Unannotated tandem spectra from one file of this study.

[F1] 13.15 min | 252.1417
{"mass_to_charge": [252.142, 128.107, 91.054],
 "abundance": [25, 15, 100]}
